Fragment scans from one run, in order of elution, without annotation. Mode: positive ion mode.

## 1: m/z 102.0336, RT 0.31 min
m/z (Th)	Height (%)
79.0178	100
88.0230	39

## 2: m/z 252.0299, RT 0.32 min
m/z (Th)	Height (%)
229.0142	100
247.0246	49
200.9828	14
211.0035	11
172.9518	5
154.9412	5
218.9935	5
182.9724	4

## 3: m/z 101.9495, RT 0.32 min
m/z (Th)	Height (%)
79.0178	100
88.0229	43
101.9496	18

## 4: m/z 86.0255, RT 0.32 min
m/z (Th)	Height (%)
79.0178	100
84.0149	5

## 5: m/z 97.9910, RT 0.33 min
m/z (Th)	Height (%)
79.0178	100
88.0230	36
97.9911	5

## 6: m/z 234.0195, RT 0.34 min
m/z (Th)	Height (%)
229.0140	100
200.9827	27
172.9516	17
211.0033	11
154.9410	9
218.9934	7
182.9722	6
184.9879	6
136.9304	4

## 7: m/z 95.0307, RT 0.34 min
m/z (Th)	Height (%)
79.0178	100
88.0229	56
84.0149	24
75.0097	10
76.9279	7
88.9907	6
76.0174	5
83.0127	4
85.0227	4
93.0199	4

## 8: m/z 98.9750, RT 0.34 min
m/z (Th)	Height (%)
79.0178	100
98.9753	75
88.0229	45
87.0151	17
76.0175	11
87.0039	9
81.0142	8
96.0204	8
85.0227	5
78.0099	4
80.0157	4

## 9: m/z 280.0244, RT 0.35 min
m/z (Th)	Height (%)
229.0141	100
247.0245	43
211.0034	14
200.9827	12
257.0087	8
182.9723	5

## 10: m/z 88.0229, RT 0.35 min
m/z (Th)	Height (%)
79.0178	100
88.0230	46
76.0175	8
77.0128	5
81.0142	4

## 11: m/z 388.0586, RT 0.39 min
m/z (Th)	Height (%)
229.0141	100
365.0427	91
337.0111	68
308.9797	55
383.0532	42
247.0245	38
280.9486	37
200.9828	35
319.0006	26
290.9692	24
252.9176	22
262.9382	20
355.0220	19
211.0035	18

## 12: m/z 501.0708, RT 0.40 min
m/z (Th)	Height (%)
365.0428	100
229.0142	63
337.0113	60
308.9798	50
383.0533	49
280.9487	30
319.0006	23
290.9693	23
247.0246	22
200.9828	21
98.9839	19
355.0220	17
262.9383	16
252.9177	15

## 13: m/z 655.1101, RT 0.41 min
m/z (Th)	Height (%)
365.0426	100
383.0531	46
337.0111	38
308.9797	24
229.0141	24
319.0006	14
501.0710	13
280.9486	11
355.0220	11
290.9692	11
247.0245	9
347.0315	9
200.9828	6
326.9904	6

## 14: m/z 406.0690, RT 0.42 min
m/z (Th)	Height (%)
365.0427	100
383.0532	54
337.0111	48
229.0141	47
308.9797	34
247.0246	23
280.9486	19
319.0005	16
355.0221	16
200.9828	14
290.9691	12
252.9177	10
347.0314	8
326.9903	8

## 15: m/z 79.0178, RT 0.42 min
m/z (Th)	Height (%)
79.0178	100
76.5152	92

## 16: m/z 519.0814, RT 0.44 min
m/z (Th)	Height (%)
365.0428	100
383.0536	67
337.0114	47
308.9799	32
229.0142	31
355.0224	17
247.0246	17
280.9486	16
319.0005	12
290.9697	11
326.9905	9
200.9830	8
347.0313	8
252.9178	8

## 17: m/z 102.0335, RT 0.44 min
m/z (Th)	Height (%)
79.0178	100
88.0230	40
90.0416	5

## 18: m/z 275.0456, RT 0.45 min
m/z (Th)	Height (%)
98.9838	100
155.0463	85
229.0141	76
127.0150	71
247.0246	34
200.9828	8
211.0034	8
257.0088	6
172.9517	4

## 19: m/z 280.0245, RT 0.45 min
m/z (Th)	Height (%)
229.0142	100
247.0246	49
200.9828	12
211.0035	10
257.0089	10
172.9517	4

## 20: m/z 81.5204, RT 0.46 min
m/z (Th)	Height (%)
79.0179	100
79.0542	9

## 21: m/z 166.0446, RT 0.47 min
m/z (Th)	Height (%)
138.0134	100
98.0304	39
98.9839	23
147.0187	10
107.0356	10
129.0080	9
133.0168	7
154.9412	6
120.0804	5
151.0275	4
89.0250	4

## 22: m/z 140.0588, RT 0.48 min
m/z (Th)	Height (%)
98.0303	100
107.0356	19
89.0251	15
133.0167	7
111.0381	5

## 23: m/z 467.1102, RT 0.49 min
m/z (Th)	Height (%)
313.0708	100
229.0142	20
331.0816	19
247.0246	9
285.0398	7
177.0428	5

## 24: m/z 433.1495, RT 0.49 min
m/z (Th)	Height (%)
313.0708	100
331.0815	20
229.0141	16
247.0245	8
285.0397	6
177.0428	4

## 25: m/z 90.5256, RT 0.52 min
m/z (Th)	Height (%)
79.0178	100
88.0230	38

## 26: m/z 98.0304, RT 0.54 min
m/z (Th)	Height (%)
98.0303	100
87.0038	99
89.0251	13
90.9474	13
82.0175	13
77.9986	10
81.0334	9
86.0062	7
96.0091	7
91.0227	4

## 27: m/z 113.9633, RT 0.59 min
m/z (Th)	Height (%)
90.9475	100
91.0571	34
113.9634	34
86.0600	27
108.9580	27

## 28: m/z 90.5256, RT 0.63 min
m/z (Th)	Height (%)
79.0179	100
88.0230	36

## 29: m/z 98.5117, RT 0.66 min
m/z (Th)	Height (%)
87.0039	100
90.9475	13
96.0090	9
77.9987	8

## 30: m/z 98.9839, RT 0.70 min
m/z (Th)	Height (%)
98.9839	100
87.0039	15
90.9476	2
96.0091	1
77.9987	1
88.0041	1
79.0178	1

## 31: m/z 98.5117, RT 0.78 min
m/z (Th)	Height (%)
87.0039	100
90.9475	14
96.0090	8
77.9987	8

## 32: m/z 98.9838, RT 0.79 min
m/z (Th)	Height (%)
98.9839	100
87.0039	32
90.9475	5
96.0090	3
77.9986	3
88.0039	1

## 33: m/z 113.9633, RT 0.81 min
m/z (Th)	Height (%)
90.9474	100
113.9634	36
91.0571	35
108.9580	27
86.0599	7

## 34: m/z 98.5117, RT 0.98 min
m/z (Th)	Height (%)
87.0039	100
90.9474	13
77.9987	9
96.0090	9

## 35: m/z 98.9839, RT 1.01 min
m/z (Th)	Height (%)
98.9839	100
87.0039	87
90.9474	11
96.0091	9
77.9987	7
79.0178	4

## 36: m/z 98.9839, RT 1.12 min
m/z (Th)	Height (%)
87.0039	100
98.9839	87
90.9475	12
77.9988	9
96.0090	6

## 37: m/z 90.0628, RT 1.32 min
m/z (Th)	Height (%)
79.0178	100
88.0230	46
87.0039	35
90.0628	12

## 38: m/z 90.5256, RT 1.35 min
m/z (Th)	Height (%)
79.0179	100
88.0230	39

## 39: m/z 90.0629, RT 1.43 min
m/z (Th)	Height (%)
79.0179	100
88.0230	44
87.0040	34
90.0630	8

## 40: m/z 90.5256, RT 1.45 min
m/z (Th)	Height (%)
79.0179	100
88.0231	45

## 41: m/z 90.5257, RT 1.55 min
m/z (Th)	Height (%)
79.0179	100
88.0231	50

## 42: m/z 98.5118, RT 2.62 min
m/z (Th)	Height (%)
87.0040	100
90.9476	17
77.9986	12
96.0091	10

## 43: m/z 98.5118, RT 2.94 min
m/z (Th)	Height (%)
87.0040	100
90.9476	16
96.0094	11
77.9987	8

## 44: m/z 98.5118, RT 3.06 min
m/z (Th)	Height (%)
87.0040	100
90.9474	16
96.0091	9

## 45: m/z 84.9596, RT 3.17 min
m/z (Th)	Height (%)
84.9597	100
85.0396	11
85.0759	8
85.0284	8
85.0647	6

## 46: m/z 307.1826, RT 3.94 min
m/z (Th)	Height (%)
113.0595	100
114.0629	91
115.0640	52
116.0670	31

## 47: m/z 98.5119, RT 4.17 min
m/z (Th)	Height (%)
87.0040	100
90.9476	9
81.0450	8
81.0698	7

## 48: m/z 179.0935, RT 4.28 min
m/z (Th)	Height (%)
151.0625	100
134.0597	83
179.0937	39
107.0727	8
164.0703	8
150.0546	7

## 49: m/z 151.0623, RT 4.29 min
m/z (Th)	Height (%)
109.0646	100
151.0626	18
87.0040	7
134.0597	6
113.9635	4

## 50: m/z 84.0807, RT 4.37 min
m/z (Th)	Height (%)
84.0808	100
76.6273	6

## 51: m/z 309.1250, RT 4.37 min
m/z (Th)	Height (%)
286.1092	100
268.0987	23
309.1283	14

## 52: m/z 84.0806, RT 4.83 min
m/z (Th)	Height (%)
84.0807	100
76.7302	7

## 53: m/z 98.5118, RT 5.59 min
m/z (Th)	Height (%)
87.0040	100
90.9477	22
82.0284	13
81.0446	11

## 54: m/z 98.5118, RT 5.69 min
m/z (Th)	Height (%)
87.0040	100
79.0541	21

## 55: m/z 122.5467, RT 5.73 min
m/z (Th)	Height (%)
79.0178	100
88.0230	42

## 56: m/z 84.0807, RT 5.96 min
m/z (Th)	Height (%)
84.0444	100
84.0807	93
84.0555	20

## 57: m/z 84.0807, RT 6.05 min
m/z (Th)	Height (%)
84.0444	100
84.0807	92
84.0556	23

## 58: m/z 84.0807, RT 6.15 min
m/z (Th)	Height (%)
84.0443	100
84.0808	87
84.0555	24
84.0637	14

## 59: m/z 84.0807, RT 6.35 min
m/z (Th)	Height (%)
84.0807	100
84.0444	89
84.0636	25
84.0554	13

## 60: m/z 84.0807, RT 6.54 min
m/z (Th)	Height (%)
84.0808	100
84.0443	76
84.0637	29
84.0556	28

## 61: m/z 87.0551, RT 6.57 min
m/z (Th)	Height (%)
87.0552	100
83.5620	4
83.6827	3

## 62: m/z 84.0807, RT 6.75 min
m/z (Th)	Height (%)
84.0807	100
84.0445	68
84.0633	37
84.0557	34

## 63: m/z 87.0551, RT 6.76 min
m/z (Th)	Height (%)
87.0551	100
87.0631	38
87.0915	12

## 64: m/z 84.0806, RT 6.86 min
m/z (Th)	Height (%)
84.0807	100
84.0444	49
84.0636	25
84.0557	24

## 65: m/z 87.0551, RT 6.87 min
m/z (Th)	Height (%)
87.0551	100
79.5193	2

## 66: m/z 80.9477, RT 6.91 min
m/z (Th)	Height (%)
80.9477	100
79.0543	5

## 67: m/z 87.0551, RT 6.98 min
m/z (Th)	Height (%)
87.0552	100
79.0032	2
78.9062	2

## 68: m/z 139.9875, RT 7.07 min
m/z (Th)	Height (%)
116.9715	100
98.9839	13
114.0890	5
98.9611	5
98.0710	4

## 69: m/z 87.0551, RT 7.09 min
m/z (Th)	Height (%)
87.0551	100
81.9866	2

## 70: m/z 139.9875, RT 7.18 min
m/z (Th)	Height (%)
116.9716	100
98.9842	14
98.9611	9
98.0708	8

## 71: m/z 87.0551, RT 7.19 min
m/z (Th)	Height (%)
87.0552	100
87.0631	24
87.0915	24
87.0997	5

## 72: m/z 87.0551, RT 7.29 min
m/z (Th)	Height (%)
87.0552	100
75.8844	3

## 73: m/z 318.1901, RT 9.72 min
m/z (Th)	Height (%)
295.0710	100
90.9765	45
294.9492	41
249.9145	32
221.9199	25
150.9749	16
277.0609	12
189.8807	12
210.9781	10
267.9397	8
206.0175	8
204.0186	7
289.9072	7
226.9724	6

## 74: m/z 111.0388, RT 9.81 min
m/z (Th)	Height (%)
88.0041	100
97.0093	47
87.0039	25
79.0179	8

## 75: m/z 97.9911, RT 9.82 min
m/z (Th)	Height (%)
87.0039	100
90.9475	35
77.9987	10
96.0091	9
86.0063	6

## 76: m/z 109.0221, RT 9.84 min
m/z (Th)	Height (%)
86.0063	100
77.0011	10
95.0114	10

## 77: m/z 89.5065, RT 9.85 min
m/z (Th)	Height (%)
87.0039	100
77.9987	10

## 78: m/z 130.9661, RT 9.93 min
m/z (Th)	Height (%)
87.0039	100
113.9634	67
77.9987	11
125.9607	8
96.0091	6
88.0040	6
107.9502	5

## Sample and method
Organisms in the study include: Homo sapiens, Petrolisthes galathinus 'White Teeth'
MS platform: Q Exactive
Method: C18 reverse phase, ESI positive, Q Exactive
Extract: methanol-water (1:1)
Data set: phase2 1000 teeth
